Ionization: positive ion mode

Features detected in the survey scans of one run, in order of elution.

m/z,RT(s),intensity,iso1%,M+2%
543.430,907,5.6e1,-,-
659.493,907,5.3e1,-,-
648.616,907,5.2e1,-,-
653.225,907,4.6e1,-,-
453.766,907,4.5e1,-,-
146.982,907,4.3e1,-,-
645.570,907,3.4e1,-,-
676.159,907,3.4e1,-,-
537.489,908,7.6e1,-,-
554.544,908,6.3e1,-,-
488.398,908,6.0e1,-,-
634.601,908,5.7e1,-,-
650.615,908,4.9e1,-,-
411.345,908,4.8e1,-,-
605.560,908,4.6e1,-,-
790.551,908,4.4e1,-,-
513.498,908,3.7e1,-,-
631.559,908,3.5e1,-,-
596.473,908,3.4e1,-,-
614.460,908,1.0e2,-,-
628.518,908,8.7e1,-,-
498.385,908,8.3e1,-,-
469.434,908,8.1e1,-,-
502.419,908,7.7e1,-,-
539.504,908,5.7e1,-,-
448.369,908,5.1e1,-,-
435.356,908,5.0e1,-,-
443.321,908,4.9e1,-,-
165.987,908,4.9e1,-,-
494.790,908,4.2e1,-,-
357.251,908,4.2e1,-,-
660.455,908,3.6e1,-,-
338.330,908,3.6e1,-,-
524.495,909,1.3e2,-,-
115.964,909,7.4e1,-,-
636.604,909,5.9e1,-,-
517.431,909,5.7e1,-,-
156.989,909,4.7e1,-,-
439.391,909,3.9e1,-,-
484.364,909,1.4e2,-,-
456.436,909,8.6e1,-,-
535.472,909,8.3e1,-,-
574.512,909,8.3e1,-,-
465.389,909,7.7e1,-,-
442.420,909,6.4e1,-,-
646.601,909,6.0e1,-,-
617.546,909,5.4e1,-,-
591.532,909,5.1e1,-,-
477.409,909,5.1e1,-,-
463.379,909,4.6e1,-,-
656.565,909,4.5e1,-,-
428.409,909,3.9e1,-,-
663.439,909,3.7e1,-,-
561.490,910,6.9e1,-,-
571.447,910,6.1e1,-,-
640.541,910,4.7e1,-,-
424.351,910,9.0e1,-,-
632.581,910,7.4e1,-,-
582.562,910,6.0e1,-,-
581.553,910,5.7e1,-,-
565.515,910,5.4e1,-,-
453.771,910,4.5e1,-,-
504.436,911,1.3e2,-,-
546.477,911,1.3e2,-,-
440.344,911,1.2e2,-,-
450.389,911,6.8e1,-,-
502.423,911,6.7e1,-,-
487.369,911,5.4e1,-,-
573.496,911,5.3e1,-,-
478.418,911,1.4e2,-,-
574.502,911,9.6e1,-,-
516.434,911,9.5e1,-,-
589.515,911,6.0e1,-,-
313.896,911,5.3e1,-,-
649.618,911,3.5e1,-,-
243.880,912,1.3e2,-,-
401.281,912,6.3e1,-,-
462.389,912,6.2e1,-,-
716.524,912,5.3e1,59,-
555.431,912,4.9e1,-,-
349.271,912,4.0e1,-,-
302.890,912,3.8e1,-,-
598.490,912,9.2e1,-,-
600.522,912,7.2e1,-,-
630.557,912,6.1e1,-,-
593.555,912,5.9e1,-,-
577.524,912,5.5e1,-,-
380.322,912,5.3e1,-,-
113.015,913,1.3e2,-,-
526.412,913,1.3e2,-,-
533.467,913,8.1e1,-,-
622.599,913,7.7e1,-,-
585.474,913,6.5e1,-,-
554.422,913,5.0e1,-,-
256.909,913,4.7e1,-,-
660.608,913,4.6e1,-,-
486.380,913,3.6e1,-,-
429.299,913,3.3e1,-,-
112.517,913,1.3e2,-,-
410.338,913,1.0e2,-,-
620.574,913,8.3e1,59,-
529.416,913,6.7e1,-,-
633.580,913,4.8e1,-,-
475.384,913,4.8e1,-,-
650.627,913,4.7e1,-,-
463.385,913,4.6e1,-,-
673.503,913,4.4e1,-,-
449.360,913,4.2e1,-,-
528.533,913,4.1e1,-,-
433.340,913,3.9e1,-,-
555.547,913,3.5e1,-,-
525.497,914,8.0e1,-,-
498.386,914,8.0e1,-,-
618.569,914,7.6e1,-,-
610.588,914,7.5e1,-,-
656.555,914,5.1e1,-,-
607.562,914,4.8e1,-,-
760.550,914,4.7e1,-,-
475.375,914,4.2e1,-,-
392.306,914,3.3e1,-,-
606.574,914,8.6e1,-,-
616.541,914,8.3e1,-,-
669.262,914,7.7e1,42,-
512.387,914,6.3e1,-,-
630.569,914,5.8e1,-,-
513.506,914,4.3e1,-,-
589.219,914,4.2e1,-,-
664.641,914,3.9e1,-,-
493.434,915,9.4e1,-,-
608.587,915,8.0e1,-,-
519.458,915,7.8e1,-,-
531.448,915,7.3e1,-,-
447.354,915,6.2e1,-,-
500.404,915,6.2e1,-,-
499.383,915,5.3e1,-,-
489.400,915,4.7e1,-,-
494.791,915,4.6e1,-,-
428.398,915,3.6e1,-,-
690.651,915,3.5e1,-,-
458.452,915,3.4e1,-,-
154.971,915,3.2e1,-,-
538.512,915,1.3e2,-,-
484.467,915,1.1e2,-,-
588.522,915,9.3e1,-,-
111.277,915,5.8e1,-,-
149.024,915,4.4e1,-,-
790.545,915,4.2e1,-,-
760.532,915,3.7e1,-,-
441.409,915,3.5e1,-,-
568.553,916,8.8e1,-,-
636.611,916,7.6e1,-,-
481.442,916,7.6e1,-,-
454.353,916,7.4e1,-,-
632.583,916,7.0e1,-,-
450.393,916,6.6e1,-,-
601.498,916,5.7e1,-,-
527.514,916,4.4e1,-,-
111.324,916,3.9e1,-,-
460.364,916,3.9e1,-,-
584.465,916,8.7e1,-,-
375.088,916,7.7e1,-,-
297.078,916,6.6e1,-,-
380.314,916,5.7e1,-,-
383.212,916,5.1e1,-,-
584.173,916,5.0e1,-,-
435.349,916,4.8e1,-,-
291.248,916,3.8e1,-,-
688.638,916,3.6e1,-,-
114.015,916,3.6e1,-,-
556.447,917,1.4e2,-,-
564.524,917,1.2e2,-,-
602.542,917,8.4e1,-,-
622.591,917,7.4e1,-,-
453.394,917,7.1e1,-,-
571.446,917,7.0e1,-,-
559.476,917,6.4e1,-,-
595.254,917,6.0e1,-,-
631.557,917,5.2e1,-,-
595.570,917,5.1e1,-,-
694.960,917,5.0e1,-,-
584.186,917,4.9e1,-,-
619.572,917,4.8e1,-,-
434.357,917,4.6e1,-,-
692.970,917,4.6e1,-,-
409.347,917,4.4e1,-,-
522.120,917,1.0e2,-,-
517.424,917,6.0e1,-,-
591.046,917,5.6e1,-,-
686.497,917,3.7e1,-,-
336.293,917,3.6e1,-,-
614.469,918,1.4e2,-,-
503.092,918,1.3e2,-,-
512.494,918,1.3e2,-,-
445.104,918,1.0e2,-,-
558.155,918,9.7e1,-,-
622.602,918,9.6e1,-,-
498.376,918,7.9e1,-,-
554.540,918,7.8e1,-,-
504.091,918,7.2e1,-,-
281.046,918,6.6e1,-,-
